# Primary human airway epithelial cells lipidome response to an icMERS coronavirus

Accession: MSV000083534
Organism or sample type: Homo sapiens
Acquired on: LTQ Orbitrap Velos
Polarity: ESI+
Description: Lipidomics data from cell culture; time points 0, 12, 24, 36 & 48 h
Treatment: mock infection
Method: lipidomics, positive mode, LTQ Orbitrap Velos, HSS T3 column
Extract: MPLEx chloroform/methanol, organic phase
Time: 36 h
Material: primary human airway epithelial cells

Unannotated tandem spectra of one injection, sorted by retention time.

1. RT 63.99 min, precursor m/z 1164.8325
660.798 100
677.794 76
678.793 63
1003.009 53
659.715 53
658.793 48
676.816 31
840.952 26
1147.150 19
264.319 14
647.919 14
1107.083 13
1053.085 11
1105.107 11
377.821 10
1002.238 10
711.936 10
387.282 10
292.293 9
839.794 7
577.501 7
580.583 7
648.807 7
549.440 7
713.599 6
882.872 6
824.803 6
828.669 5
589.849 5
1034.966 5
1118.938 5
1129.295 5
1102.062 5
661.497 5
822.830 5
293.315 5

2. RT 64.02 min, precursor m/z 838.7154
656.621 100
184.073 72
780.614 56
655.619 26
146.982 19
207.998 14
654.617 10
779.607 5
774.542 5

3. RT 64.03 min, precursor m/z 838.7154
780.720 100
821.773 18
779.756 14
792.681 5

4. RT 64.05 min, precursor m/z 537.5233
520.010 100
281.228 35
504.143 21
225.152 10
282.090 10
263.234 8
297.281 8
155.153 8
239.223 7
478.957 7
419.818 5
141.142 5
509.713 5
477.324 5
495.525 5
478.153 5
267.326 5
501.737 4

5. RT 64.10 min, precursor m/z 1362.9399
1345.340 100
1202.993 24
1150.162 18
997.821 16
1346.333 15
1289.448 14
1328.006 13
702.631 12
818.365 12
1257.002 10
892.731 10
1078.989 9
766.725 8
1026.543 7
1298.993 7
522.646 7
1335.256 7
1275.076 6
663.704 5
1287.038 5
667.001 5
967.326 5
875.899 5

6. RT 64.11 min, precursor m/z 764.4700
408.461 100
407.452 43
390.453 41
507.221 36
747.603 34
746.943 26
283.072 23
322.044 19
509.161 16
508.229 15
284.092 14
389.437 14
433.124 14
282.036 12
285.056 11
506.185 10
432.126 9
505.222 9
281.005 9
431.187 8
434.235 7
745.819 7
323.079 7
184.108 6
579.560 5
435.128 5
640.831 4

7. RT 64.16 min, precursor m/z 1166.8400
1149.380 100
1107.171 61
564.438 34
696.747 22
1004.896 21
1131.205 20
563.542 20
537.374 19
1011.703 17
541.582 17
882.844 16
584.490 16
918.852 16
533.279 15
538.585 15
649.842 14
887.687 14
553.742 13
548.406 13
629.417 12
1026.397 12
682.665 12
931.697 12
1031.052 12
482.329 12
1058.080 12
610.667 12
611.579 11
570.641 11
831.096 11
1081.909 10
1123.335 10
1105.521 9
549.210 9
663.017 9
603.908 9

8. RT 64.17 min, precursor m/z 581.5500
563.675 100
313.319 43
562.852 23
239.214 14
268.285 11
267.252 10
240.232 10
296.338 10
339.364 8
326.386 5
564.630 5
324.384 5
325.399 4
314.337 4

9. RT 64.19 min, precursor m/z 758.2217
299.062 100
359.028 70
149.045 67
184.073 66
281.051 62
415.036 49
355.070 41
221.084 38
341.018 36
225.043 32
239.095 22
344.976 19
167.055 18
429.089 15
285.009 14
395.352 7
475.003 5
503.107 4
223.063 4

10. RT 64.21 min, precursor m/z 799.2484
658.806 100
781.880 52
183.964 52
739.608 39
780.861 22
390.308 21
740.694 16
616.805 15
547.476 15
615.761 8
185.064 7
391.366 7
617.890 7
409.354 6
264.224 6
755.623 6
782.861 5
635.637 5
404.285 5
657.683 5
378.448 5
591.733 4
754.879 4
742.671 4

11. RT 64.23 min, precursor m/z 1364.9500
1347.352 100
817.701 76
825.707 62
1307.431 59
1220.058 55
843.717 45
1162.000 40
1242.145 36
878.881 35
1300.823 33
1083.978 32
1095.287 30
1306.603 28
1188.269 27
1072.763 26
911.036 25
1186.986 25
844.542 25
1059.552 24
1356.590 21
818.536 20
981.039 20
674.913 20
834.775 19
749.609 19
871.543 18
741.844 17
950.849 16
927.867 16
637.566 16
762.318 16
1302.356 16
702.939 15
664.682 14
833.029 14
1110.485 14

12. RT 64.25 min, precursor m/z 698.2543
221.084 100
225.043 86
149.045 62
239.095 60
299.062 51
295.103 44
281.051 33
369.122 20
167.055 19
355.070 11
313.114 8
209.011 5
227.022 5

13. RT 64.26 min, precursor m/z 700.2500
221.084 100
225.043 90
149.045 77
239.095 60
299.062 40
295.103 34
223.081 32
227.039 30
222.085 28
281.051 25
301.059 24
167.055 24
226.042 23
297.101 20
241.091 18
300.062 16
283.048 15
240.095 15
296.104 15
151.041 12
371.119 12
369.121 11
282.052 10
150.044 9
355.070 7
357.067 7
370.122 7
313.113 5
209.013 4

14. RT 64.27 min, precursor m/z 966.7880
308.305 100
282.312 96
949.007 8
406.405 4

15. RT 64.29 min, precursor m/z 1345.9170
1328.397 100
1327.273 48
605.740 43
857.864 28
577.536 27
798.345 26
826.707 26
771.691 21
861.884 20
1210.839 17
1142.820 16
747.712 15
1158.230 15
1152.281 15
284.282 14
1088.710 14
1044.211 13
1244.726 13
722.657 13
1329.066 13
483.432 13
831.611 12
769.579 12
686.421 12
1064.195 11
1309.293 11
963.680 10
740.517 10
1086.671 10
1081.070 10
527.629 9
1310.607 9
1165.394 9
841.387 9
752.609 8
1268.191 8

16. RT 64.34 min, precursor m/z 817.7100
184.065 100
799.791 18
632.666 12
185.051 9

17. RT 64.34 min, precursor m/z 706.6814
184.073 100
185.077 16
265.271 6
125.001 5
264.268 5

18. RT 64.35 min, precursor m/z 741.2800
723.714 100
681.610 30
722.728 29
610.141 24
682.801 23
697.601 23
684.730 19
683.680 14
680.604 14
698.602 13
580.753 12
440.434 11
724.721 10
711.878 10
325.371 9
677.809 8
696.616 8
600.526 8
365.357 8
467.537 7
459.324 7
609.272 7
556.692 7
642.057 7
649.711 7
468.440 6
732.582 6
624.971 6
622.922 6
599.724 6
525.986 5
707.659 5
393.298 5
593.720 5
690.669 5
453.522 5

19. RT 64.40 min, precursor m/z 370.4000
370.404 100
282.316 26
300.326 20
283.323 5
284.331 2
352.393 2

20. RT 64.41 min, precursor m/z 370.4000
282.354 100
283.339 95
284.276 7

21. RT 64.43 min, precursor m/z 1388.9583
1371.280 100
1353.174 44
1103.000 39
943.129 30
843.630 29
1028.179 26
614.703 24
1310.313 22
844.798 21
1117.162 18
479.854 15
761.745 14
837.484 14
1050.168 13
1315.354 13
1119.763 13
1105.205 13
1329.090 11
921.721 11
817.802 11
702.721 9
356.200 9
362.338 9
1187.173 8
1249.904 7
718.157 6

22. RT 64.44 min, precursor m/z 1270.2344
1210.333 100
1252.497 96
1211.315 70
683.806 64
1235.258 52
1129.086 52
1238.065 45
910.128 38
1098.006 32
969.057 32
1070.224 31
659.585 31
1001.644 30
1165.913 28
959.791 27
639.682 27
570.447 26
901.720 25
874.818 25
614.726 25
1208.558 23
989.974 20
928.005 19
836.042 18
1027.041 17
283.102 17
585.319 17
1212.083 16
695.699 16
790.534 15
667.660 14
1213.196 12
1226.590 12
1196.726 11
917.903 11
641.622 10

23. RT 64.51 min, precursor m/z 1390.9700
844.439 100
843.481 88
826.798 63
825.468 40
547.723 23
1337.419 22
1373.252 20
810.761 19
689.602 17
1239.941 17
521.464 17
1334.951 16
1332.873 14
1200.933 12
817.669 12
1345.641 11
870.852 11
642.623 10
808.746 10
307.015 10
1232.156 10
1347.146 10
845.151 9
1330.500 9
1187.155 8
531.522 8
1114.740 8
869.532 8
1000.474 8
1278.413 7
785.077 7
297.008 7
1189.151 7
854.639 7
1136.829 7
798.482 7

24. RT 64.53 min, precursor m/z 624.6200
606.715 100
605.833 21
607.569 11
588.764 8
368.420 8
563.905 5

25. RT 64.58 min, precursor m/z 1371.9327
1354.015 100
824.609 80
850.673 41
823.651 36
851.777 29
797.478 26
822.671 24
1088.561 22
936.949 21
1199.242 20
1355.399 19
806.551 19
825.442 18
1354.742 18
1012.251 17
761.626 17
1042.313 17
795.552 16
803.067 16
752.702 15
1312.194 15
549.620 14
1118.170 14
1256.219 14
630.073 14
837.556 14
1306.414 13
1326.734 13
783.787 13
876.794 13
890.291 13
1086.903 12
1251.688 11
550.638 11
713.731 11
750.792 11

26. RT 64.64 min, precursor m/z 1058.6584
1041.101 100
606.811 52
1040.261 50
607.723 47
429.409 45
960.940 36
605.559 35
751.580 33
533.373 29
750.666 29
723.526 26
792.593 24
1015.132 23
741.678 22
805.532 22
998.229 22
733.597 21
940.979 21
448.324 20
611.686 19
1022.704 19
845.660 18
428.311 18
913.031 18
1002.688 17
970.204 16
473.412 15
983.404 14
625.748 14
1000.114 14
784.720 14
456.365 13
469.390 13
696.664 13
453.520 13
454.268 13

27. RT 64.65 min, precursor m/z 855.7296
714.767 100
184.056 82
837.878 34
796.729 25
713.870 7

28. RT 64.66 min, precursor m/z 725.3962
669.606 100
351.353 16
707.890 11
431.401 9
613.547 9
681.610 7
708.547 6
706.744 6

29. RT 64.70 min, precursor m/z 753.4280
379.368 100
736.326 45
361.350 32
339.982 18
697.621 4

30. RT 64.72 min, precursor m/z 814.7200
652.755 100
184.031 65
629.729 32
796.927 18
673.799 12
184.875 9

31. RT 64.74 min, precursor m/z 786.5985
183.996 100
645.652 13
768.746 12
392.298 8
767.830 5
601.655 5
391.277 4

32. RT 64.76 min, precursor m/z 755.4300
379.405 100
738.484 82
381.420 74
380.420 56
361.398 31
737.766 29
363.433 27
340.025 16
362.407 16
342.046 14
341.018 9
736.727 6
364.349 5
392.348 4

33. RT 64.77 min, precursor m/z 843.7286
184.044 100
658.696 94
825.849 23
657.687 8
185.001 6

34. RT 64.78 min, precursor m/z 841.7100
184.016 100
823.800 36
782.770 32
656.748 10
781.756 9

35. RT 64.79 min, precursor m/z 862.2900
237.068 100
184.047 18
311.051 14
371.134 10
207.039 9
355.066 9
843.862 8
459.152 7
385.088 7
445.178 7
607.279 6
429.071 6
281.029 5
533.250 4
775.715 4

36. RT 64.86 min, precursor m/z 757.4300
381.410 100
740.518 79
739.599 65
380.434 63
363.427 34
379.355 29
342.122 19
392.376 18
697.693 17
364.406 16
365.311 15
698.573 12
393.433 11
343.041 11
391.439 10
665.751 8
184.051 8
340.184 6
344.061 6
616.663 5
368.393 5
341.146 5
418.363 4
738.012 4

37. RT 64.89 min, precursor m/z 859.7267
184.027 100
841.783 68
697.743 35
674.704 34
696.847 6

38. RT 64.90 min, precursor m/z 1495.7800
1477.432 100
1495.781 59
1434.760 49
1420.276 44
1478.453 34
1299.861 33
1073.991 30
875.709 29
1437.439 29
1430.723 27
873.797 25
951.805 25
1461.085 24
852.956 24
1424.139 23
1241.838 21
893.627 21
839.978 21
1125.391 19
1408.498 19
1277.018 18
1436.279 17
975.539 16
892.006 16
932.623 15
1215.080 15
1419.592 15
894.658 15
1198.839 14
1384.491 14
738.823 14
1198.156 13
1039.273 13
1080.961 12
1300.847 12
937.258 12

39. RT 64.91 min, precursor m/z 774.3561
184.040 100
633.710 72
755.863 36
632.710 36
756.786 29
731.607 21
339.401 14
185.061 6
365.352 6
757.743 6
631.788 6
714.620 6
713.857 5
364.327 5
436.448 5
589.766 4
716.663 4
715.758 4

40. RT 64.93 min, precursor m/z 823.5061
184.073 100
640.597 36
699.646 19
146.982 19
164.007 7
109.101 6
264.271 6
614.553 5
193.210 5
111.116 5
705.448 4
792.267 4
588.461 4
349.676 4
141.093 4
106.876 4
